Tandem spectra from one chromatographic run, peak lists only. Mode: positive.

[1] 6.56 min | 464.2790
- Abundant [>20%]: 464.286	452.392	447.276	447.239	446.282	425.147	421.306	415.201	389.293	371.279	371.266	370.170	365.218	365.093	346.187	323.255	305.154	266.108	247.064	245.192	229.066	182.164	179.150	174.119	163.117	150.035	132.072	107.091

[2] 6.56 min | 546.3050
- Abundant [>20%]: 546.310	505.276	486.302	486.286	444.305	443.305	443.285	426.259	413.119	207.075	207.063	150.037	149.023
- Less abundant [5-20%]: 538.301	529.296	507.707	504.329	466.867	447.157	443.270	408.280	388.118	351.170	333.777	319.140	247.175	145.051	87.044

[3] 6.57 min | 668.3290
- Abundant [>20%]: 547.287	546.287
- Low abundance [<5%]: 609.664	235.177	215.144

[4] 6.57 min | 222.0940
- Abundant [>20%]: 207.106	206.099	148.024
- Less abundant [5-20%]: 208.110	208.101	207.040	206.116	205.087	193.094	192.065	180.130	180.085	172.122	167.085	166.082	165.071	152.148	148.034	148.016	137.050	125.062	120.095	108.088	106.070	105.033	98.098	79.058	77.045

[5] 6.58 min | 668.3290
- Abundant [>20%]: 546.286
- Less abundant [5-20%]: 547.288

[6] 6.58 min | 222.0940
- Abundant [>20%]: 207.108	207.099
- Less abundant [5-20%]: 220.118	208.113	206.103	182.091	180.073	175.054	166.081	165.069	152.089	151.050	148.023	140.900	137.046	137.028	123.129	121.099	93.074	81.071	78.050
- Low abundance [<5%]: 220.110	207.087	190.081	177.068	162.024	140.968	97.020

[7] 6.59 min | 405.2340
- Abundant [>20%]: 387.252	365.173	350.143	335.265	315.239	313.239	295.146	281.225	277.147	255.213	253.191	239.193	203.179	201.162	199.150	194.088	191.184	189.157	171.119	153.028	149.020	137.132	133.100	130.076	121.110	114.096	109.105	109.100

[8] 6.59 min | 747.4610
- Abundant [>20%]: 441.373	423.364	145.051
- Less abundant [5-20%]: 747.454	581.130	442.397	442.378	424.375	424.358	405.354	365.339	365.327	223.175	219.213	217.198	205.198	177.171	175.152	127.034	101.021
- Low abundance [<5%]: 510.218	424.403	307.107	258.237	245.184	203.183	177.162	121.099

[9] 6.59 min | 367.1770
- Abundant [>20%]: 254.212
- Less abundant [5-20%]: 309.169	305.219	281.102	185.138	172.134	154.126	154.119
- Low abundance [<5%]: 350.209	308.198	307.189	294.149	285.154	272.119	269.159	254.235	251.211	247.117	247.092	237.088	195.072	168.065	135.047	121.063	120.092	114.096	105.028	101.064

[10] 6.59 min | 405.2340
- Abundant [>20%]: 405.230	387.212	373.270	215.182	203.182	189.172	133.102
- Less abundant [5-20%]: 388.251	387.287	387.267	387.044	342.175	322.277	305.162	294.252	230.158	227.182	201.166	196.178	187.119	147.116	139.078	131.087	121.103	100.116	95.086	93.074	79.059

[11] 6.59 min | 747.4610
- Abundant [>20%]: 441.377	423.365	145.051
- Less abundant [5-20%]: 442.378	424.371	423.391	406.358	405.368	405.350	233.195	217.207	217.194	205.196	175.148	101.030	95.090
- Low abundance [<5%]: 725.033	551.712	525.277	313.248	295.245	245.187	227.180	223.173	219.201	175.160	119.094	109.108

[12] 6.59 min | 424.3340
- Abundant [>20%]: 406.261	383.227	378.166	258.240	247.055	230.211	230.195	217.202	201.171	189.161	177.165	149.135	123.114	109.107	95.089	82.081	77.043
- Less abundant [5-20%]: 323.243	248.071	229.206	219.111	219.092	203.184	124.123	120.083	107.091	95.083	91.054

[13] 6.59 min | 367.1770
- Abundant [>20%]: 254.211
- Less abundant [5-20%]: 172.135	154.123
- Low abundance [<5%]: 326.174	247.117	154.131	154.113	149.108	125.021	119.086	109.073	101.060

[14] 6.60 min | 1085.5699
- Abundant [>20%]: 761.473	761.441	617.405	599.399	568.411	567.404	424.360	423.362	145.053
- Less abundant [5-20%]: 923.516	923.483	865.415	846.406	780.457	779.452	748.471	586.417	585.412	582.382	581.381	567.429	441.372	424.375	405.353	325.114	307.099	229.198	189.162

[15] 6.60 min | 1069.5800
- Abundant [>20%]: 581.382	567.420	567.400	549.402	423.364	145.054
- Less abundant [5-20%]: 1055.957	1054.264	1039.473	990.794	983.810	960.452	924.496	923.522	923.493	761.467	761.441	732.481	662.442	617.393	599.421	599.404	587.439	568.423	560.012	549.222	424.365	255.113

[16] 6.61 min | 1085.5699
- Abundant [>20%]: 1077.018	1069.480	983.402	979.929	975.839	923.512	923.481	761.476	747.478	729.453	726.463	715.908	617.411	599.393	585.417	581.375	567.411	441.382	441.360	424.380	424.355	423.362	423.349	353.080	289.103	145.050
- Less abundant [5-20%]: 875.167	191.162

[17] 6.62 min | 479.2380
- Abundant [>20%]: 267.123	265.125	235.129	207.066	149.026	139.085
- Less abundant [5-20%]: 463.201	462.334	462.240	436.196	434.256	425.250	419.213	393.246	391.246	388.220	326.263	323.081	317.248	297.152	288.169	268.123	251.135	238.207	215.111	203.145	201.124	155.038

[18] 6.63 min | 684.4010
- Abundant [>20%]: 684.407	667.376	177.120	177.111	165.093	133.086	121.067	89.064
- Less abundant [5-20%]: 668.401	667.296	593.107	592.327	492.542	455.245	355.229	315.346	309.262	263.161	253.146	241.811	209.125	209.116	175.090	147.083	121.076	121.058	103.059	89.056

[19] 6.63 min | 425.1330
- Abundant [>20%]: 407.270	407.211	383.192	367.118	219.108	219.097	155.135
- Less abundant [5-20%]: 408.265	407.366	407.228	367.057	336.233	326.185	324.159	265.223	247.062	213.159	185.138	182.076	179.079	148.058	147.121	143.114	142.164	137.132	114.093	113.061	100.118

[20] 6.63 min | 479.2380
- Abundant [>20%]: 479.237	445.207	439.019	417.260	347.228	341.095	267.115	256.159	255.147	236.135	207.067
- Less abundant [5-20%]: 462.248	461.243	448.102	439.353	422.260	398.267	370.768	362.242	351.182	347.278	315.149	292.156	235.100	231.131	160.117	149.019	121.038

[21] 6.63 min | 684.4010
- Abundant [>20%]: 684.406	668.408	667.387	659.150	645.927	551.135	523.403	445.067	429.235	397.264	372.101	221.148	177.115	166.096	165.095	133.096	133.085	121.071	121.063	112.114	89.063	87.047
- Less abundant [5-20%]: 612.217	313.173	260.156	149.093	133.077	131.069

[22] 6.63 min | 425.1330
- Abundant [>20%]: 407.244	367.118	219.099	156.004
- Less abundant [5-20%]: 408.213	390.292	384.227	383.204	383.189	379.285	379.262	361.317	353.239	325.171	284.172	267.153	255.210	255.142	255.109	247.052	219.176	219.108	195.138	135.121	135.081	114.092	99.049	95.087

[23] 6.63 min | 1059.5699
- Abundant [>20%]: 423.363	353.078	159.024
- Less abundant [5-20%]: 1033.370	1007.150	977.976	898.438	853.231	696.254	600.407	582.313	581.377	527.379	515.127	441.372	425.374	424.384	424.364	405.353	354.077	335.059	321.085	317.052	313.082	255.050	245.117	177.043	164.075

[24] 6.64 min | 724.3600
- Abundant [>20%]: 693.347	692.342	438.239
- Less abundant [5-20%]: 717.842	699.292	694.359	571.809	439.247	407.170	406.231	406.207	393.168	249.204	247.187	230.917
- Low abundance [<5%]: 697.311	617.415	490.189	476.727	458.182	439.232	407.667	407.221	359.352	323.301	297.270	247.174	140.108

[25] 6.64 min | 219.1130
- Abundant [>20%]: 137.071	131.092	131.086	94.067	94.062
- Less abundant [5-20%]: 205.084	204.085	201.053	190.093	178.091	177.068	171.052	163.028	150.098	145.099	145.093	141.070	136.113	135.107	120.045	117.072	116.056	115.056	105.068	91.057	91.047	77.038	70.911

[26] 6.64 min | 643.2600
- Abundant [>20%]: 612.256	611.248	458.168
- Less abundant [5-20%]: 570.245	459.183	458.191	446.175	325.118	287.139	204.064
- Low abundance [<5%]: 635.319	608.400	593.234	569.253	552.249	520.219	490.219	490.189	479.207	459.168	399.170	357.150	323.122	300.148	299.137	273.134	273.121	166.091

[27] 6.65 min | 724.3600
- Abundant [>20%]: 693.337	692.366	692.339	406.213
- Less abundant [5-20%]: 706.302	695.779	693.395	693.364	606.280	519.203	498.978	458.176	439.262	439.236	438.252	438.230	406.201	365.217
- Low abundance [<5%]: 681.233	665.342	654.437	639.368	551.768	534.300	506.686	406.276	373.204	354.219

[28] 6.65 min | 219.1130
- Abundant [>20%]: 117.071	94.066
- Less abundant [5-20%]: 209.262	205.103	204.086	159.120	159.110	154.074	149.072	145.100	144.107	141.012	138.094	137.074	131.088	131.080	128.056	124.075	120.047	119.085	115.059	105.074	96.961	95.070	93.071	92.051	83.085	77.042

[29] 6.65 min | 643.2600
- Abundant [>20%]: 612.255	611.252	458.172
- Less abundant [5-20%]: 593.245	567.261	532.247	459.174	446.180	325.119	287.147	287.136	269.135	204.066
- Low abundance [<5%]: 643.261	613.279	593.224	583.250	521.237	323.106	166.086

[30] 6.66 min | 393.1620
- Abundant [>20%]: 376.217	358.163	353.190	349.241	326.276	312.112	310.245	294.181	280.048	259.182	254.148	253.139	235.133	213.160	209.086	187.149	182.058	181.049	166.098	152.065	124.110	105.070
- Less abundant [5-20%]: 365.099	348.213	323.141	254.134	245.157	169.043

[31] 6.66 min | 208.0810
- Abundant [>20%]: 193.089	165.070	84.960
- Less abundant [5-20%]: 206.092	194.099	194.087	192.081	167.086	166.078	152.061	109.050
- Low abundance [<5%]: 191.074	178.061	166.066	164.059	152.074	151.056	107.057	77.041

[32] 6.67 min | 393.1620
- Abundant [>20%]: 253.143	181.058	181.049
- Less abundant [5-20%]: 375.209	365.296	331.327	331.194	313.193	305.203	294.189	266.200	255.124	247.144	235.127	220.190	213.152	205.186	195.142	185.141	161.099	138.055	133.099	123.085	123.049	117.073	114.092	113.103	91.055

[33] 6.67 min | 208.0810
- Abundant [>20%]: 193.090	84.959
- Less abundant [5-20%]: 206.107	206.095	194.102	194.091	192.088	192.079	191.078	167.070	166.078	165.077	165.066	152.063	77.043
- Low abundance [<5%]: 189.072	181.099	179.086	178.079	136.089	91.051

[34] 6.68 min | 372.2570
- Abundant [>20%]: 313.208	290.223	290.207
- Less abundant [5-20%]: 328.212	313.198	291.214	273.197	272.199	255.180	221.115	148.119	147.095	145.105	143.092	135.080	118.069	113.099	108.059
- Low abundance [<5%]: 327.152	244.200	239.202	217.178	211.100	173.123	150.106	119.080	117.075	95.082

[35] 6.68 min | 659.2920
- Abundant [>20%]: 590.219	581.388	573.453	567.430	564.646	549.401	511.160	457.206	451.212	423.371	408.148	394.179	393.105	377.047	374.155	363.317	349.219	329.120	271.135	231.059	205.162	162.063	159.036	145.053	145.047	135.089	109.098	95.087

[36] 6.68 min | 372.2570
- Abundant [>20%]: 313.198	291.215	290.227	290.207	273.179	201.177	176.117	131.086
- Less abundant [5-20%]: 331.202	314.210	313.209	290.131	282.256	273.107	272.195	267.073	246.231	216.100	214.111	185.135	159.088	155.107	145.106	135.124	135.079	120.064	119.090	79.056

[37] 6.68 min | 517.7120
- Abundant [>20%]: 500.361	500.316	498.226	498.213	482.230	459.056	454.310	417.239	400.250	398.306	381.297	361.059	358.670	345.238	326.132	308.196	305.095	248.080	212.126	200.152	163.114	156.076	153.061	135.082	132.045	129.105	110.063	109.106

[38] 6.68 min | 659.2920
- Abundant [>20%]: 641.392	627.258	617.077	609.253	598.405	597.322	597.175	542.400	480.829	423.366	395.939	366.167	330.123	322.137	274.155	266.088	231.050	205.163	192.188	189.172	176.153	176.069	159.025	151.111	145.056	145.048	135.083	129.061

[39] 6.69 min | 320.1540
- Abundant [>20%]: 303.242	303.214	280.172	277.179	274.121	265.057	264.120	263.158	263.119	259.224	259.208	250.080	239.098	220.173	220.165	219.135	192.859	185.140	185.086	183.099	165.016	164.071	157.102	152.111	121.105	120.077	112.045	95.048

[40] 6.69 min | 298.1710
- Abundant [>20%]: 224.132	196.133	125.024	114.054	99.046	97.033
- Less abundant [5-20%]: 281.197	281.052	281.038	265.030	265.015	255.107	253.086	248.993	244.108	200.113	197.152	189.150	187.155	186.040	170.110	161.078	154.992	126.028	121.108	105.067	83.092	53.041

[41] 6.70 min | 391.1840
- Abundant [>20%]: 391.184	373.214	357.754	355.218	355.162	333.176	318.280	310.235	310.225	292.226	242.164	227.063	199.156	196.069	141.120	123.043	111.044
- Less abundant [5-20%]: 384.325	326.065	303.685	285.187	264.024	192.085	175.161	147.120	145.026	123.068	91.055

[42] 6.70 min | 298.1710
- Abundant [>20%]: 282.065	281.052	265.023	248.990	224.131	114.056	99.045
- Less abundant [5-20%]: 264.169	249.000	217.165	214.216	197.147	197.132	181.990	171.088	167.073	151.120	142.051	128.063	127.084	125.032	125.026	114.065	101.032	100.047	83.088	72.043	69.067

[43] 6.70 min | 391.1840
- Abundant [>20%]: 374.254	373.289	373.199	363.050	351.181	350.141	346.230	332.202	331.194	318.192	315.155	310.253	310.238	293.212	292.221	273.943	265.050	258.036	241.059	235.106	213.208	193.091	173.108	172.059	148.124	121.066	121.044	114.087

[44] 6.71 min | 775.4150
- Abundant [>20%]: 775.416	758.286	754.849	745.313	744.337	689.088	672.254	487.104	446.161	423.361	405.354	405.340	229.152	215.182	203.181	201.171	191.188	175.154	153.102
- Less abundant [5-20%]: 744.364	658.623	652.071	406.353	366.246	332.964	285.198	199.153	164.130

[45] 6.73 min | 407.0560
- Abundant [>20%]: 325.034	242.955
- Less abundant [5-20%]: 389.232	367.180	349.207	348.233	347.220	345.243	281.040	257.233	255.209	239.154	235.093	234.227	231.144	229.205	221.181	213.118	203.183	201.170	198.976	198.963	189.159	159.121	137.134	133.100	109.102	95.086

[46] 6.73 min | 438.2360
- Abundant [>20%]: 421.359	421.309	412.330	397.170	393.257	392.275	392.256	354.199	353.172	289.217	257.234	229.207	187.143	174.125	171.118	159.116	129.067	123.116	114.100	114.092	105.072
- Less abundant [5-20%]: 420.278	381.238	287.204	264.168	172.109	135.107	119.083

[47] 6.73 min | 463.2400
- Abundant [>20%]: 463.235	456.736	446.353	446.298	446.278	440.310	434.285	421.352	416.286	405.216	387.087	381.241	322.256	321.175	302.160	269.200	265.169	237.113	234.123	210.119	189.166	164.152	153.094	145.108	124.117	114.092	114.088	105.077

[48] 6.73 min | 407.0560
- Abundant [>20%]: 389.242	389.216	349.189	346.275	325.047	325.029	319.227	319.193	244.116	242.962	242.952	241.106	217.192	215.187	203.183	201.167	198.966	178.102	175.149	135.114	133.104	121.105	119.087	109.102
- Less abundant [5-20%]: 361.200	329.181	174.098	145.104

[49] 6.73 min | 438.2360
- Abundant [>20%]: 422.174	420.355	420.328	420.251	420.186	403.333	395.285	393.256	392.275	392.260	289.216	278.029	257.204	236.148	199.147	189.166	175.158	149.129	147.115	146.102	145.105	139.113	131.088	121.102	119.090	114.095	100.115	93.076

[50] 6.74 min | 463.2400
- Abundant [>20%]: 446.285	445.260	436.236	405.100	404.285	378.346	375.258	365.323	364.246	360.231	357.182	325.132	307.098	282.124	276.744	275.185	259.151	237.095	231.092	230.160	228.163	220.182	213.200	207.070	155.134	135.118	114.097	98.028

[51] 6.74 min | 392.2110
- Abundant [>20%]: 349.109	317.217	316.229	305.190	304.186	268.726	217.086
- Less abundant [5-20%]: 382.353	374.268	374.239	370.318	348.249	336.206	335.230	335.212	334.180	333.090	331.105	330.249	306.111	287.182	279.127	276.213	273.247	229.093	221.098	141.097	91.056

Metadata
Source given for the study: cover crops
Preparation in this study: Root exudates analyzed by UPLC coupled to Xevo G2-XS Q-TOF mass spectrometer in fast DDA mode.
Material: root exudate
Title: CoverCrop RootExudates LCMS/MS DDA
MassIVE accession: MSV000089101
